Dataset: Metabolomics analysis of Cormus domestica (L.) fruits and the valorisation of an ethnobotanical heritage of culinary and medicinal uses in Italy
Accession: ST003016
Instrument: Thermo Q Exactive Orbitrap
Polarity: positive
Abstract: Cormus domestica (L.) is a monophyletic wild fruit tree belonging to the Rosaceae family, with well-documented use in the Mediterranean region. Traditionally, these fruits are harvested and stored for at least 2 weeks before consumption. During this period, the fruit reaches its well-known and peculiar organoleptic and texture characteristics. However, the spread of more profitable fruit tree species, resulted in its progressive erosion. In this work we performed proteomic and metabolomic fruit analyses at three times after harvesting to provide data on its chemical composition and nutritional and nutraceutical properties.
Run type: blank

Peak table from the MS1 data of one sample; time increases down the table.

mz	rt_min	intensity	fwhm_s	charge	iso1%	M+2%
429.2619	10.43	3.0e5	2	-	-	-
249.0454	10.43	2.8e5	9	-	-	-
128.9888	10.43	2.7e5	62	-	-	-
547.2156	10.43	2.6e5	2	-	-	-
421.2225	10.44	4.1e5	3	-	-	-
169.0466	10.44	3.2e5	21	-	-	-
307.2255	10.44	1.3e6	5	1	21	-
361.2347	10.45	2.5e6	3	1	20	-
335.2215	10.45	9.1e5	3	-	-	-
165.9877	10.45	2.9e5	10	-	-	-
309.2400	10.45	9.8e5	3	-	-	-
360.3106	10.45	4.6e5	2	-	-	-
399.2113	10.45	3.7e5	1	-	-	-
379.2816	10.45	3.6e5	7	-	-	-
289.2736	10.45	3.2e5	6	-	-	-
288.9896	10.45	3.0e5	22	-	-	-
309.2763	10.46	4.2e5	12	-	-	-
268.2326	10.46	2.5e5	2	-	-	-
203.1276	10.46	2.8e5	2	-	-	-
179.0706	10.47	3.5e5	3	-	-	-
161.0595	10.47	2.6e5	2	-	-	-
295.2244	10.47	4.8e5	3	-	-	-
487.2310	10.47	4.7e5	4	-	-	-
425.3739	10.47	3.4e5	2	-	-	-
302.2454	10.48	1.4e6	2	1	18	-
280.2634	10.48	5.9e5	3	-	-	-
447.3556	10.48	4.3e5	2	-	-	-
143.0358	10.48	2.5e5	2	-	-	-
559.1311	10.49	7.6e5	2	1	47	-
107.0702	10.49	7.4e5	5	-	-	-
327.2294	10.49	5.8e5	3	-	-	-
292.2610	10.50	7.5e5	2	-	-	-
431.2795	10.50	7.1e5	5	-	-	-
270.2790	10.50	6.3e5	2	-	-	-
453.2932	10.50	3.4e5	4	-	-	-
89.0595	10.50	3.2e5	8	-	-	-
554.1755	10.50	3.0e5	1	-	-	-
153.0520	10.50	2.7e5	7	-	-	-
387.2534	10.50	1.3e6	5	2	36	-
409.2667	10.50	1.1e6	5	2	41	-
162.9915	10.50	9.1e5	1	-	-	-
365.2403	10.50	7.0e5	5	-	-	-
371.2558	10.50	4.4e5	3	-	-	-
384.7757	10.50	3.9e5	5	-	-	-
501.3394	10.50	3.3e5	2	-	-	-
130.9641	10.50	2.7e5	13	-	-	-
155.0290	10.50	2.6e5	11	-	-	-
308.8683	10.50	2.5e5	5	-	-	-
377.3259	10.51	2.2e6	3	1	21	-
663.4651	10.51	2.1e6	5	1	34	-
151.0963	10.51	1.4e6	3	-	-	-
707.4913	10.51	1.2e6	5	-	-	-
195.1226	10.51	1.1e6	4	-	-	-
421.3521	10.51	8.5e5	3	1	32	-
422.3838	10.51	7.5e5	3	-	-	-
702.5362	10.51	7.0e5	5	1	50	-
339.2505	10.51	6.2e5	3	-	-	-
378.3575	10.51	5.7e5	3	-	-	-
751.5180	10.51	5.6e5	5	-	-	-
333.2998	10.51	5.0e5	3	-	-	-
239.1488	10.51	4.0e5	5	-	-	-
135.0027	10.51	3.0e5	28	-	-	-
209.0332	10.51	2.9e5	7	-	-	-
304.9334	10.51	2.8e5	20	-	-	-
415.2824	10.51	2.8e5	1	-	-	-
408.3681	10.51	2.8e5	2	-	-	-
614.4836	10.51	1.9e6	5	1	32	-
350.3264	10.51	1.8e6	3	1	22	-
277.2138	10.51	1.7e6	2	1	17	-
465.3784	10.51	6.3e5	5	-	-	-
406.7888	10.51	6.0e5	4	-	-	-
457.3132	10.51	4.6e5	5	-	-	-
428.8017	10.51	4.4e5	4	-	-	-
347.2555	10.51	3.9e5	7	-	-	-
238.9070	10.51	2.9e5	3	-	-	-
450.8149	10.51	2.6e5	4	-	-	-
658.5098	10.52	1.1e6	5	1	43	-
413.2865	10.52	6.4e5	6	-	-	-
553.4309	10.52	3.2e5	4	-	-	-
296.1919	10.52	2.9e5	4	-	-	-
104.1069	10.52	2.6e5	60	-	-	-
512.4154	10.52	2.6e5	2	-	-	-
369.2610	10.52	7.5e5	3	-	-	-
313.2736	10.52	5.9e5	7	-	-	-
509.4047	10.52	4.0e5	5	-	-	-
577.4189	10.52	3.9e5	5	-	-	-
325.2133	10.52	3.6e5	5	-	-	-
362.3263	10.52	2.9e5	3	-	-	-
708.4949	10.53	4.6e5	5	-	-	-
377.2661	10.53	4.4e5	2	-	-	-
108.9260	10.53	2.6e5	17	-	-	-
141.9584	10.53	1.4e6	9	-	-	-
381.2974	10.53	2.7e5	3	-	-	-
185.0781	10.53	2.6e5	23	-	-	-
297.2788	10.54	2.5e6	2	1	23	-
325.2349	10.54	9.7e5	2	-	-	-
162.9916	10.54	9.0e5	6	-	-	-
165.0911	10.54	4.7e5	2	-	-	-
621.4451	10.54	2.8e5	4	-	-	-
353.2451	10.55	4.4e5	2	-	-	-
746.5622	10.55	3.9e5	5	-	-	-
128.9888	10.55	2.6e5	17	-	-	-
575.2834	10.55	3.8e5	4	-	-	-
283.1515	10.55	2.7e5	32	-	-	-
405.2034	10.56	6.3e5	6	-	-	-
523.3605	10.56	4.1e5	4	-	-	-
307.2031	10.56	2.8e5	2	-	-	-
329.2448	10.56	3.4e5	2	-	-	-
285.2212	10.56	2.8e5	1	-	-	-
141.9584	10.57	1.2e6	3	-	-	-
371.2319	10.57	4.8e5	3	-	-	-
427.3031	10.58	3.6e5	2	-	-	-
249.0454	10.58	2.8e5	17	-	-	-
619.3098	10.59	5.1e5	3	-	-	-
499.1278	10.59	4.8e5	3	-	-	-
351.2504	10.60	2.4e6	3	1	19	-
377.2660	10.60	2.3e6	2	1	20	-
383.2764	10.60	7.5e5	2	-	-	-
323.1958	10.60	2.8e5	2	-	-	-
368.4249	10.60	1.2e6	3	1	27	-
329.2684	10.60	2.9e5	2	-	-	-
299.1897	10.61	3.3e5	2	-	-	-
123.1166	10.61	2.8e5	21	-	-	-
149.0231	10.61	1.4e6	5	-	-	-
331.2166	10.61	3.2e5	4	-	-	-
663.3356	10.61	3.1e5	3	-	-	-
303.2296	10.62	3.0e5	4	-	-	-
339.2504	10.62	1.4e6	2	1	18	-
322.2715	10.62	6.3e5	2	-	-	-
141.9584	10.63	1.2e6	2	-	-	-
135.9998	10.63	2.6e5	8	-	-	-
282.2215	10.64	1.7e6	3	1	23	-
329.2449	10.64	6.6e5	2	-	-	-
183.1017	10.65	3.1e5	28	-	-	-
371.1624	10.65	6.1e5	7	-	-	-
201.0731	10.65	3.8e5	58	-	-	-
438.5029	10.65	3.6e5	2	-	-	-
271.1514	10.65	2.9e5	10	-	-	-
257.1358	10.65	2.7e5	12	-	-	-
106.0404	10.65	2.6e5	56	-	-	-
313.2735	10.66	9.3e5	3	-	-	-
281.2451	10.66	6.5e5	5	-	-	-
295.2243	10.66	6.5e5	2	-	-	-
351.2867	10.66	2.8e5	4	-	-	-
295.2631	10.66	1.0e6	3	-	-	-
351.2294	10.66	6.5e5	3	-	-	-
330.3001	10.66	5.7e5	2	-	-	-
315.1781	10.66	2.7e5	7	-	-	-
416.2742	10.68	4.2e5	5	-	-	-
765.5335	10.68	2.6e5	2	-	-	-
339.1575	10.68	8.7e5	4	-	-	-
537.3760	10.68	7.5e5	4	1	36	-
394.2613	10.68	6.7e5	5	-	-	-
721.5070	10.68	5.0e5	5	-	-	-
633.4546	10.69	1.7e6	5	1	38	-
162.9916	10.69	8.9e5	5	-	-	-
716.5516	10.69	3.4e5	5	-	-	-
186.0453	10.69	2.8e5	49	-	-	-
540.4467	10.69	2.4e6	5	1	32	-
452.3943	10.69	2.2e6	5	-	-	-
496.4205	10.69	2.2e6	5	1	28	-
408.3681	10.69	2.0e6	5	1	24	-
584.4730	10.69	1.8e6	5	1	27	-
364.3419	10.69	1.2e6	3	-	-	-
628.4992	10.69	1.2e6	5	1	35	-
677.4808	10.69	1.0e6	5	1	43	-
672.5255	10.69	6.8e5	6	-	-	-
361.2709	10.69	3.8e5	5	-	-	-
353.2661	10.70	1.9e6	3	1	20	-
391.3415	10.70	8.0e5	5	-	-	-
396.2710	10.70	5.2e5	2	-	-	-
436.3992	10.70	4.5e5	4	-	-	-
435.3679	10.70	3.7e5	5	-	-	-
479.3939	10.70	3.7e5	4	-	-	-
187.0937	10.70	2.7e5	6	-	-	-
151.0963	10.70	8.6e5	5	-	-	-
378.2217	10.70	4.8e5	2	-	-	-
392.3733	10.70	3.7e5	3	-	-	-
303.2315	10.70	3.1e5	3	-	-	-
427.3032	10.70	3.0e5	5	-	-	-
149.0062	10.71	6.5e5	8	-	-	-
363.2868	10.71	4.5e5	5	-	-	-
475.2005	10.71	4.1e5	1	-	-	-
385.2714	10.71	2.9e5	3	-	-	-
291.2294	10.71	2.9e5	2	-	-	-
162.9915	10.72	8.2e5	2	-	-	-
230.9661	10.72	2.7e5	18	-	-	-
161.0959	10.73	1.6e6	2	-	-	-
265.1797	10.73	1.5e6	3	-	-	-
177.0911	10.73	6.6e5	3	-	-	-
273.1458	10.73	6.4e5	3	-	-	-
159.1167	10.73	6.1e5	2	-	-	-
175.1115	10.73	4.1e5	2	-	-	-
191.0314	10.73	3.9e5	50	-	-	-
377.2085	10.73	3.7e5	2	-	-	-
400.3052	10.73	2.6e6	2	1	25	-
384.3107	10.73	2.1e6	2	1	23	-
320.2351	10.73	3.9e5	2	-	-	-
176.9882	10.73	2.7e5	14	-	-	-
451.3029	10.74	3.7e5	4	-	-	-
